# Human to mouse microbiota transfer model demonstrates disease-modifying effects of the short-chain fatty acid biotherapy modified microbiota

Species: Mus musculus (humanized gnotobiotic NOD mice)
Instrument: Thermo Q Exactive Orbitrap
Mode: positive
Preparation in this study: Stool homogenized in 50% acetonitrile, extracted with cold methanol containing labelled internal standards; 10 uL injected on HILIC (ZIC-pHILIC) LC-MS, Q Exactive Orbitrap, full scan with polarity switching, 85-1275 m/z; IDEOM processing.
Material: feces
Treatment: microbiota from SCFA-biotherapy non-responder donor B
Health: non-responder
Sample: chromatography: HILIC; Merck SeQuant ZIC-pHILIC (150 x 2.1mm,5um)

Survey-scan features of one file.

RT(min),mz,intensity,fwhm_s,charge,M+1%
4.96,403.255,1.6e6,8,-,-
4.96,345.229,1.5e6,8,-,-
4.96,324.192,1.3e6,8,-,-
4.96,342.203,1.3e6,9,-,-
4.96,322.177,1.3e6,22,-,-
4.96,325.176,1.2e6,16,-,-
4.96,402.249,1.2e6,33,-,-
4.96,522.249,1.2e6,15,-,-
4.96,444.286,1.2e6,5,-,-
4.96,432.214,1.1e6,9,-,-
4.96,297.128,1.1e6,26,-,-
4.96,495.282,1.1e6,13,-,-
4.96,534.294,1.1e6,9,-,-
4.96,367.210,1.1e6,16,-,-
4.96,418.281,1.1e6,5,-,-
4.96,379.187,1.0e6,8,-,-
4.96,424.206,9.8e5,35,-,-
4.97,332.219,5.3e6,9,1,17
4.97,542.271,4.2e6,7,1,41
4.97,541.267,4.1e6,7,-,-
4.97,425.239,3.7e6,6,-,-
4.97,332.183,3.4e6,10,-,-
4.97,362.219,3.1e6,9,-,-
4.97,300.203,3.1e6,12,-,-
4.97,347.243,2.9e6,6,-,-
4.97,364.270,2.6e6,7,-,-
4.97,378.249,2.4e6,6,-,-
4.97,326.173,2.2e6,25,-,-
4.97,271.166,1.9e6,8,-,-
4.97,446.275,1.8e6,9,-,-
4.97,350.174,1.8e6,14,-,-
4.97,338.173,1.8e6,8,-,-
4.97,227.128,1.7e6,11,-,-
4.97,333.157,1.7e6,6,-,-
4.97,397.198,1.5e6,5,-,-
4.97,410.164,1.3e6,6,-,-
4.97,452.241,1.3e6,15,-,-
4.97,536.277,1.2e6,10,-,-
4.97,573.324,1.2e6,7,-,-
4.97,245.139,1.2e6,45,-,-
4.97,495.246,1.2e6,7,-,-
4.97,86.097,1.1e6,28,-,-
4.97,116.071,1.1e6,5,-,-
4.97,491.248,1.1e6,22,-,-
4.97,367.188,1.0e6,16,-,-
4.99,302.208,5.1e6,9,1,23
4.99,359.229,4.9e6,21,1,34
4.99,467.251,3.3e6,9,1,32
4.99,605.341,1.8e6,7,-,-
4.99,415.219,1.7e6,21,-,-
4.99,393.224,1.3e6,7,-,-
4.99,479.251,1.2e6,11,-,-
4.99,448.231,1.1e6,5,-,-
4.99,255.159,1.0e6,37,-,-
5.00,395.181,2.7e6,24,1,28
5.00,334.178,2.2e6,9,-,-
5.00,479.214,2.0e6,23,-,-
5.00,344.183,1.9e6,13,-,-
5.00,369.166,1.9e6,13,-,-
5.00,557.299,1.8e6,10,-,-
5.00,319.141,1.4e6,13,-,-
5.00,518.261,1.3e6,11,-,-
5.00,389.203,1.2e6,9,-,-
5.00,442.201,1.1e6,24,-,-
5.00,347.161,1.0e6,38,-,-
5.02,257.150,2.0e6,15,-,-
5.02,406.198,1.4e6,11,-,-
5.02,423.224,1.2e6,20,-,-
5.02,488.265,1.1e6,23,-,-
5.02,442.166,1.1e6,25,-,-
5.03,318.203,2.7e6,17,-,-
5.05,504.264,1.4e6,24,-,-
5.06,408.213,1.7e6,36,-,-
5.08,358.198,3.1e6,35,-,-
5.08,318.167,1.6e6,20,-,-
5.09,377.267,1.8e6,23,-,-
5.09,426.263,1.3e6,21,-,-
5.12,269.150,2.1e6,23,-,-
5.12,320.163,1.5e6,35,-,-
5.12,487.343,9.9e5,25,-,-
5.14,441.203,2.9e6,25,-,-
5.14,325.140,1.5e6,15,-,-
5.14,443.218,1.5e6,36,-,-
5.14,504.370,1.3e6,14,-,-
5.14,409.314,1.0e6,17,-,-
5.15,360.213,1.1e6,29,-,-
5.17,397.206,1.1e6,17,-,-
5.18,222.113,1.5e6,43,-,-
5.18,382.199,1.0e6,14,-,-
5.20,448.223,1.6e6,30,-,-
5.20,389.171,1.4e6,39,-,-
5.20,333.144,1.0e6,13,-,-
5.21,335.161,2.5e6,29,1,37
5.21,341.171,2.4e6,64,-,-
5.21,244.202,1.2e6,25,-,-
5.23,321.145,4.3e6,36,-,-
5.23,453.235,1.8e6,40,-,-
5.23,394.197,1.7e6,36,-,-
5.23,191.085,1.2e6,26,-,-
5.23,442.316,1.1e6,59,-,-
5.23,234.134,1.0e6,46,-,-
5.23,293.150,1.0e6,32,-,-
5.24,355.187,2.9e6,36,1,35
5.24,249.127,2.5e6,33,-,-
5.24,288.193,2.3e6,35,-,-
5.24,283.129,1.4e6,43,-,-
5.24,217.108,1.1e6,61,-,-
5.26,345.213,1.9e6,19,-,-
5.26,274.108,1.7e6,22,-,-
5.26,300.157,1.2e6,35,-,-
5.26,253.143,1.1e6,45,-,-
5.26,289.178,1.1e6,35,-,-
5.28,209.118,1.7e6,35,-,-
5.28,411.193,1.0e6,6,-,-
5.28,375.189,9.9e5,23,-,-
5.29,311.160,3.9e6,25,-,-
5.29,362.124,2.2e6,61,-,-
5.29,324.159,2.0e6,25,-,-
5.29,432.166,1.5e6,35,1,43
5.29,274.177,1.4e6,39,-,-
5.29,337.140,1.3e6,61,-,-
5.29,338.159,1.2e6,5,-,-
5.29,381.117,1.2e6,50,-,-
5.29,492.374,1.1e6,22,-,-
5.31,310.275,1.4e6,44,-,-
5.31,273.124,1.2e6,27,-,-
5.31,380.172,1.2e6,42,-,-
5.32,455.352,4.3e6,58,1,35
5.32,473.363,3.7e6,54,-,-
5.32,377.171,2.9e6,29,-,-
5.32,269.175,2.3e6,31,-,-
5.32,471.348,2.1e6,36,-,-
5.32,331.082,1.5e6,25,-,-
5.32,286.128,1.4e6,59,-,-
5.32,194.118,1.3e6,43,-,-
5.32,406.150,1.1e6,57,-,-
5.34,423.363,1.7e6,43,-,-
5.34,172.134,1.3e6,29,-,-
5.34,266.159,1.1e6,17,-,-
5.35,306.134,2.7e6,47,-,-
5.35,490.390,1.1e6,42,-,-
5.35,284.148,1.0e6,66,-,-
5.35,506.385,1.0e6,7,-,-
5.37,350.123,2.5e6,41,-,-
5.37,405.217,2.2e6,6,-,-
5.37,431.218,1.7e6,15,-,-
5.37,401.207,1.6e6,30,-,-
5.37,431.278,1.5e6,9,-,-
5.37,232.097,1.4e6,33,-,-
5.37,549.292,1.2e6,6,-,-
5.37,396.129,1.2e6,62,-,-
5.37,328.223,1.2e6,6,-,-
5.37,359.181,1.1e6,55,-,-
5.38,318.182,1.9e6,20,-,-
5.38,204.124,1.9e6,54,-,-
5.38,507.283,1.7e6,18,-,-
5.38,378.197,1.6e6,32,-,-
5.38,376.139,1.4e6,40,-,-
5.38,337.176,1.4e6,45,-,-
5.38,275.161,1.4e6,40,-,-
5.38,420.167,1.2e6,28,-,-
5.38,299.160,1.1e6,9,-,-
5.38,541.267,1.1e6,9,-,-
5.38,345.145,1.0e6,42,-,-
5.40,279.135,4.0e6,53,1,18
5.40,184.061,3.7e6,35,-,-
5.40,240.123,3.5e6,43,-,-
5.40,640.327,1.9e6,7,-,-
5.40,348.144,1.5e6,28,-,-
5.40,208.097,1.5e6,23,-,-
5.40,542.271,1.3e6,7,-,-
5.40,325.155,1.1e6,18,-,-
5.40,434.183,1.0e6,19,-,-
5.40,397.198,1.0e6,9,-,-
5.40,188.129,1.0e6,33,-,-
5.40,253.155,1.0e6,9,-,-
5.40,322.177,1.0e6,12,-,-
5.41,256.176,3.5e6,33,-,-
5.41,323.160,2.5e6,59,-,-
5.41,327.155,2.4e6,40,-,-
5.41,353.171,2.2e6,44,-,-
5.41,658.199,1.9e6,18,-,-
5.41,338.174,1.8e6,12,-,-
5.41,365.171,1.6e6,35,-,-
5.41,394.150,1.6e6,43,-,-
5.41,329.151,1.6e6,12,-,-
5.41,144.102,1.4e6,42,-,-
5.41,336.192,1.4e6,13,-,-
5.41,378.154,1.3e6,42,-,-
5.41,307.129,1.3e6,53,-,-
5.41,395.300,1.3e6,32,-,-
5.41,213.124,1.3e6,74,-,-
5.41,329.171,1.2e6,42,-,-
5.41,421.209,1.2e6,43,-,-
5.41,306.098,1.0e6,66,-,-
5.41,224.128,1.0e6,49,-,-
5.43,450.176,3.6e6,47,-,-
5.43,281.150,3.2e6,69,-,-
5.43,240.069,2.7e6,18,-,-
5.43,282.133,1.9e6,63,-,-
